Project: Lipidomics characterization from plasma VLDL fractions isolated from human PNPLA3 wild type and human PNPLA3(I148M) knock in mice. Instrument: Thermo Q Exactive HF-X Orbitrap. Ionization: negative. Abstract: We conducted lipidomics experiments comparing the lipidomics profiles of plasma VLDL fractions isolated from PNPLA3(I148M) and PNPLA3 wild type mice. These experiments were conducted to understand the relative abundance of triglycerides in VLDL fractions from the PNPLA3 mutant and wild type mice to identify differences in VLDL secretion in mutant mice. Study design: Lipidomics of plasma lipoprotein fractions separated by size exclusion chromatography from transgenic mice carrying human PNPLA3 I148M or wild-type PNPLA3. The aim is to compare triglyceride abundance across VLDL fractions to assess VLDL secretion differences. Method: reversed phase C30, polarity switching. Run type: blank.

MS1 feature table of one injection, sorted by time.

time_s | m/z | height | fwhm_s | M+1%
968 | 497.4401 | 9.8e4 | 8 | -
968 | 231.0484 | 6.4e4 | 12 | -
969 | 250.1604 | 1.3e5 | 62 | -
969 | 223.0285 | 1.2e5 | 6 | -
969 | 794.9519 | 1.0e5 | 45 | -
969 | 346.9975 | 7.6e4 | 12 | -
969 | 534.9323 | 7.1e4 | 4 | -
970 | 239.0596 | 1.7e5 | 5 | -
970 | 245.9892 | 1.0e5 | 19 | -
970 | 550.9452 | 9.3e4 | 22 | -
970 | 496.4828 | 9.0e4 | 11 | -
970 | 500.9065 | 8.7e4 | 12 | -
970 | 249.4393 | 7.6e4 | 7 | -
971 | 609.5591 | 1.8e5 | 11 | 47
971 | 677.5460 | 1.2e5 | 10 | -
971 | 200.9191 | 1.2e5 | 46 | -
971 | 536.8641 | 1.1e5 | 113 | -
971 | 358.8995 | 8.5e4 | 12 | -
971 | 204.9403 | 7.1e4 | 9 | -
972 | 397.3692 | 7.4e4 | 8 | -
972 | 440.4196 | 8.7e4 | 25 | -
972 | 358.0870 | 6.8e4 | 13 | -
973 | 560.8767 | 1.1e5 | 12 | -
973 | 260.9160 | 9.0e4 | 12 | -
973 | 568.5411 | 7.9e4 | 11 | -
973 | 758.9421 | 6.4e4 | 7 | -
973 | 282.9430 | 6.4e4 | 11 | -
974 | 582.8825 | 8.9e4 | 13 | -
974 | 1566.9628 | 6.3e4 | 5 | -
975 | 247.9836 | 1.3e5 | 53 | -
975 | 1265.9821 | 1.2e5 | 36 | -
975 | 290.1196 | 1.1e5 | 20 | -
975 | 736.5863 | 1.0e5 | 28 | -
975 | 652.8294 | 1.0e5 | 34 | -
975 | 720.5905 | 8.0e4 | 8 | -
975 | 455.1519 | 6.8e4 | 10 | -
976 | 227.0281 | 8.1e4 | 8 | -
977 | 362.9417 | 9.8e4 | 10 | -
977 | 288.9365 | 8.0e4 | 19 | -
978 | 690.9557 | 8.0e4 | 22 | -
